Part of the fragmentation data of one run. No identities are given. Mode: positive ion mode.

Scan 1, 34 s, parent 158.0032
78.9973  23
97.0077  52
106.9920  100
125.0027  100

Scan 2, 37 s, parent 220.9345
90.9767  100
174.9852  17
179.9030  15
198.0010  11
202.9219  5

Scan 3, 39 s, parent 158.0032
78.9973  23
97.0077  51
106.9920  100
125.0026  100

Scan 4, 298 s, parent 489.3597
89.0597  7
151.0967  4
319.2859  18
364.3437  100
364.3889  4
371.1634  9
402.1692  5
409.3724  5
420.1805  14

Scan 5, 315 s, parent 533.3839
89.0588  11
133.0861  8
195.1228  8
363.3108  63
408.3690  100

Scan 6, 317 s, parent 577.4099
89.0598  19
133.0855  13
239.1488  8
407.3368  52
452.3947  100

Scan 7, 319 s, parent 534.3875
89.0597  21
133.0856  9
195.1229  4
208.9863  4
363.3134  15
364.3144  59
407.3362  13
408.3693  15
409.3741  100
429.2715  4
447.2857  7
452.3961  17
454.4012  12

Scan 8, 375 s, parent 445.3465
91.0574  58
149.0451  20
167.0555  32
225.0440  12
324.9864  6
341.0177  12
342.9978  9
359.0289  100
360.0283  7

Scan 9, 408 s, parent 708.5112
305.3277  4
327.0785  14
383.1418  25
439.2051  42
495.2665  100
551.3276  57
607.3914  72
663.4548  56

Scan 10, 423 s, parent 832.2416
91.0574  47
149.0450  19
167.0559  31
221.0838  24
225.0430  24
239.0953  56
268.9791  7
281.0514  11
283.0316  8
285.0096  38
299.0621  90
344.9767  11
355.0705  100
359.0294  27
373.0813  12
415.0360  10
429.0909  8
692.2065  5

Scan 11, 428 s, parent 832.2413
91.0575  66
149.0450  25
167.0557  36
221.0850  24
225.0434  23
227.0223  6
239.0953  58
268.9786  10
281.0510  13
283.0305  7
285.0097  45
299.0622  87
344.9760  16
355.0703  100
359.0289  28
373.0809  11
415.0375  12
418.9943  7

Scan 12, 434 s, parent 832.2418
91.0575  57
149.0451  24
167.0555  32
221.0847  24
225.0432  27
239.0952  52
268.9785  9
281.0509  13
283.0318  7
285.0099  43
299.0620  83
344.9767  17
355.0703  100
359.0291  24
373.0810  9
415.0372  10
418.9947  8
429.0888  6

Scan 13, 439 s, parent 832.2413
91.0574  51
149.0450  22
167.0555  30
221.0845  25
225.0431  22
227.0221  5
239.0951  54
268.9785  9
281.0511  13
285.0099  39
299.0619  87
344.9768  14
355.0701  100
359.0288  26
373.0806  11
415.0370  8
418.9954  8
429.0891  6

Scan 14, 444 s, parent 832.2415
91.0574  52
149.0450  24
167.0556  29
221.0846  24
225.0431  24
239.0952  50
268.9787  8
281.0514  12
283.0305  6
285.0099  40
299.0620  82
344.9766  14
355.0703  100
359.0289  24
373.0809  9
415.0369  9
418.9953  7
429.0885  7

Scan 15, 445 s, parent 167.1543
125.0823  100
150.1026  4
167.1544  66

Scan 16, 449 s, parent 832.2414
91.0574  67
149.0450  30
167.0556  40
221.0845  30
225.0431  29
227.0225  7
239.0952  58
268.9787  12
281.0511  16
283.0307  8
285.0099  51
299.0620  100
344.9767  18
355.0703  97
359.0289  29
373.0811  8
415.0369  9
418.9956  9

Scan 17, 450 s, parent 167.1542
125.0823  100
150.1027  4
167.1544  57

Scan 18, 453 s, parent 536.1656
91.0574  10
149.0451  20
167.0556  26
221.0846  5
223.0638  4
225.0438  5
239.0951  5
281.0510  17
283.0302  7
299.0621  100
344.9774  18
359.0296  10
415.0374  12
503.1079  4

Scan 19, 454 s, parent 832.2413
91.0574  61
149.0450  27
167.0555  37
221.0846  27
225.0430  28
239.0951  56
268.9786  12
281.0513  15
283.0311  8
285.0099  48
299.0619  92
344.9769  16
355.0702  100
359.0288  28
373.0801  8
415.0370  10
418.9957  9
429.0892  7

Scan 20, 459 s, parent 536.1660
91.0575  11
149.0451  22
167.0557  25
223.0641  5
225.0432  6
239.0956  8
281.0514  18
283.0308  6
299.0622  100
344.9767  18
359.0285  7
415.0370  12

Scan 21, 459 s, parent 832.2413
91.0574  50
149.0450  22
167.0556  31
221.0845  24
225.0431  24
239.0951  50
268.9787  10
281.0513  12
283.0306  6
285.0099  39
299.0620  85
344.9767  14
355.0702  100
359.0286  24
373.0807  10
415.0371  9
418.9955  7
429.0890  7

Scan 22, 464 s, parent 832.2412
91.0574  46
149.0450  19
167.0556  29
221.0846  22
225.0431  21
227.0223  6
239.0952  48
268.9786  8
281.0515  12
285.0099  33
299.0620  78
344.9768  13
355.0703  100
359.0288  23
373.0812  9
415.0375  9
418.9949  6
429.0887  7

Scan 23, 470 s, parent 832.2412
91.0575  49
149.0451  21
167.0557  30
221.0847  24
225.0433  23
227.0224  6
239.0953  52
268.9788  10
281.0518  11
285.0101  36
299.0622  83
344.9773  11
355.0704  100
359.0293  24
373.0818  10
415.0373  9
418.9949  7
429.0887  7

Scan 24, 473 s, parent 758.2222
91.0575  29
149.0450  22
167.0557  34
221.0849  13
225.0431  18
227.0222  5
239.0951  23
281.0512  13
285.0101  12
299.0620  100
341.0177  5
342.9970  5
344.9771  17
355.0692  13
359.0290  41
415.0382  11
429.0902  9
503.1060  5

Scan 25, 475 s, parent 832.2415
91.0574  57
149.0450  24
167.0555  33
221.0847  25
225.0432  28
239.0952  57
268.9786  13
281.0513  14
283.0313  6
285.0098  47
299.0620  92
344.9766  16
355.0703  100
359.0289  31
373.0823  8
415.0377  9
418.9965  8
429.0883  6

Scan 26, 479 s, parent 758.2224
91.0575  34
149.0450  24
167.0556  31
221.0851  11
225.0429  16
239.0951  23
281.0512  15
283.0305  7
285.0099  10
299.0621  100
341.0185  7
344.9769  18
355.0707  11
359.0288  39
415.0367  14
429.0900  9
503.1090  4

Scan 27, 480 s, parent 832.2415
91.0574  63
149.0449  21
167.0556  39
221.0843  25
225.0431  27
239.0952  58
268.9791  12
281.0508  14
283.0310  6
285.0100  44
299.0621  94
344.9766  17
355.0702  100
359.0292  26
373.0794  9
415.0361  8
418.9979  7
429.0884  6

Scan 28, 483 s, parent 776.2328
91.0574  63
149.0450  20
167.0555  19
223.0640  36
225.0428  31
268.9782  16
281.0515  13
283.0311  9
285.0098  64
297.0828  8
299.0618  100
341.0160  8
342.9977  8
355.0699  96
359.0285  56
371.1014  18
373.0812  9
429.0918  19

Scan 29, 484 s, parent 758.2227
91.0576  29
91.8877  6
149.0452  27
167.0557  30
221.0848  12
225.0433  16
227.0224  7
239.0950  26
281.0516  18
283.0299  5
285.0099  9
299.0620  100
341.0174  5
344.9786  12
355.0700  13
359.0292  30
415.0366  15
429.0893  10

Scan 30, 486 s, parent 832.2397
91.0574  63
149.0450  19
167.0552  33
221.0851  29
225.0433  21
227.0222  7
239.0945  57
268.9785  13
281.0514  14
283.0232  8
285.0104  49
299.0620  93
344.9774  15
355.0703  100
359.0298  25
373.0813  10
415.0381  7
429.0871  7

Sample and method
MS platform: Q Exactive
Study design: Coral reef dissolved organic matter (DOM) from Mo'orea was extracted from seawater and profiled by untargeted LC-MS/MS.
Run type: blank
Method: Q Exactive LC-MS/MS, PPL extract
Project: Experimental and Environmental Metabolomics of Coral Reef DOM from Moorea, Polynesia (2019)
